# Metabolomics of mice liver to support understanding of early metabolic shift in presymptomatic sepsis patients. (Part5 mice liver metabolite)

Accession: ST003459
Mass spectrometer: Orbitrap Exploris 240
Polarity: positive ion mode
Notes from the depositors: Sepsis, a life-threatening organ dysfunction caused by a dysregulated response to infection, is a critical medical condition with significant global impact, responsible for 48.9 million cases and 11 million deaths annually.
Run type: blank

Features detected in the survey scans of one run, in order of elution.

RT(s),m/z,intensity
816,253.946,6.7e4
816,502.840,6.3e4
816,285.206,5.9e4
816,439.380,5.8e4
816,565.855,7.2e4
816,246.178,6.9e4
816,337.932,6.4e4
816,174.962,6.1e4
816,282.204,6.0e4
816,631.393,5.5e4
817,87.077,2.3e5
817,524.416,1.3e5
817,291.195,8.0e4
817,704.212,6.2e4
817,215.126,6.2e4
817,700.427,5.9e4
817,440.870,5.0e4
818,369.384,1.1e5
818,315.134,7.7e4
818,287.269,7.7e4
818,760.463,6.8e4
818,401.262,6.2e4
818,318.264,5.9e4
818,288.290,5.8e4
818,239.126,5.7e4
818,551.345,5.7e4
818,508.458,5.6e4
818,174.992,5.0e4
818,702.214,1.3e5
818,297.242,7.0e4
818,469.798,6.6e4
818,759.222,6.5e4
818,556.442,6.2e4
818,350.326,6.1e4
818,422.311,5.3e4
819,716.436,7.4e4
819,716.552,7.1e4
819,185.154,6.9e4
819,332.290,6.2e4
820,213.185,7.4e4
820,267.268,6.6e4
820,207.174,6.2e4
820,245.051,5.9e4
820,89.964,5.6e4
821,480.390,1.1e5
821,518.813,7.2e4
821,337.272,7.0e4
821,229.143,6.6e4
821,168.102,6.5e4
822,672.525,1.1e5
822,512.416,7.9e4
822,88.022,6.4e4
822,144.102,5.6e4
822,600.698,8.1e4
822,142.123,6.6e4
822,148.977,6.5e4
822,472.781,6.4e4
822,192.008,5.9e4
822,133.959,5.1e4
823,144.983,7.2e4
823,477.302,5.8e4
823,241.180,4.6e4
824,111.080,7.9e4
824,361.222,7.1e4
824,469.329,6.7e4
824,366.373,2.5e5
824,431.778,7.5e4
824,135.117,7.1e4
824,70.073,6.8e4
824,563.467,4.9e4
825,347.125,6.7e4
825,394.352,6.6e4
825,119.085,6.4e4
825,384.838,4.9e4
825,340.394,1.1e5
825,549.507,7.3e4
825,199.133,6.8e4
825,206.988,6.4e4
825,177.956,5.8e4
825,297.242,5.1e4
826,184.144,5.6e4
826,130.123,5.6e4
827,628.499,1.8e5
827,440.267,7.3e4
827,701.410,9.4e4
827,97.101,7.6e4
827,379.282,7.6e4
827,213.185,7.2e4
827,207.174,6.8e4
827,207.159,6.1e4
827,143.107,6.0e4
827,125.107,5.7e4
827,230.890,5.6e4
827,335.279,4.7e4
828,281.246,1.3e5
828,543.842,1.1e5
828,343.296,8.0e4
828,758.222,7.2e4
828,528.768,6.3e4
828,181.987,5.6e4
828,556.530,5.4e4
829,415.211,6.9e4
829,786.601,6.5e4
829,467.301,6.1e4
829,591.496,6.1e4
829,265.253,6.0e4
829,229.143,5.5e4
829,88.087,5.1e4
829,350.327,4.9e4
829,568.442,7.0e4
829,448.350,6.9e4
829,388.355,6.8e4
829,285.206,6.4e4
829,93.070,6.0e4
829,111.044,5.5e4
829,848.515,5.0e4
830,584.473,2.0e5
830,579.361,7.8e4
830,804.490,6.3e4
830,196.126,6.1e4
830,532.711,5.5e4
830,595.371,5.3e4
830,365.303,4.9e4
831,609.881,8.0e4
831,464.431,6.6e4
831,472.780,6.6e4
831,200.164,6.2e4
831,268.227,6.1e4
831,172.170,6.1e4
831,556.443,5.3e4
831,615.456,5.2e4
831,511.328,5.1e4
831,760.463,7.3e4
831,135.102,6.8e4
831,225.185,6.5e4
831,244.227,6.4e4
831,489.314,6.2e4
831,304.905,6.2e4
831,447.283,5.5e4
832,517.779,8.2e4
832,114.055,6.7e4
832,150.112,6.1e4
832,119.085,6.1e4
833,253.142,8.1e4
833,148.977,6.9e4
833,213.160,6.8e4
833,168.102,6.0e4
833,88.022,5.6e4
833,206.988,5.4e4
833,88.039,5.1e4
834,540.447,2.4e5
834,67.054,7.1e4
834,288.290,4.8e4
835,601.374,7.4e4
835,87.085,7.3e4
835,195.101,6.8e4
835,672.412,6.5e4
835,190.988,6.5e4
835,129.048,6.4e4
835,184.133,5.4e4
835,308.295,9.6e4
835,495.224,7.9e4
835,257.248,5.3e4
836,199.133,7.3e4
836,89.964,5.9e4
837,144.983,7.3e4
837,193.970,7.0e4
837,172.170,6.5e4
837,157.084,6.4e4
837,380.337,6.3e4
837,496.421,3.0e5
837,469.296,8.2e4
837,434.852,7.4e4
837,608.385,5.7e4
838,272.258,8.1e4
838,502.840,6.5e4
838,313.178,6.5e4
838,319.284,6.3e4
838,230.890,6.1e4
839,402.358,6.8e4
839,153.127,6.4e4
839,154.123,6.1e4
839,491.309,8.6e4
839,579.362,6.4e4
839,244.227,6.2e4
839,612.469,6.1e4
839,125.107,5.7e4
839,187.133,5.6e4
839,218.211,5.4e4
840,513.322,8.4e4
840,397.272,6.7e4
840,103.075,5.7e4
840,483.816,4.9e4
841,691.351,6.9e4
841,359.243,6.8e4
841,102.055,5.7e4
841,177.112,5.0e4
842,452.395,2.8e5
842,587.869,6.5e4
842,207.159,5.9e4
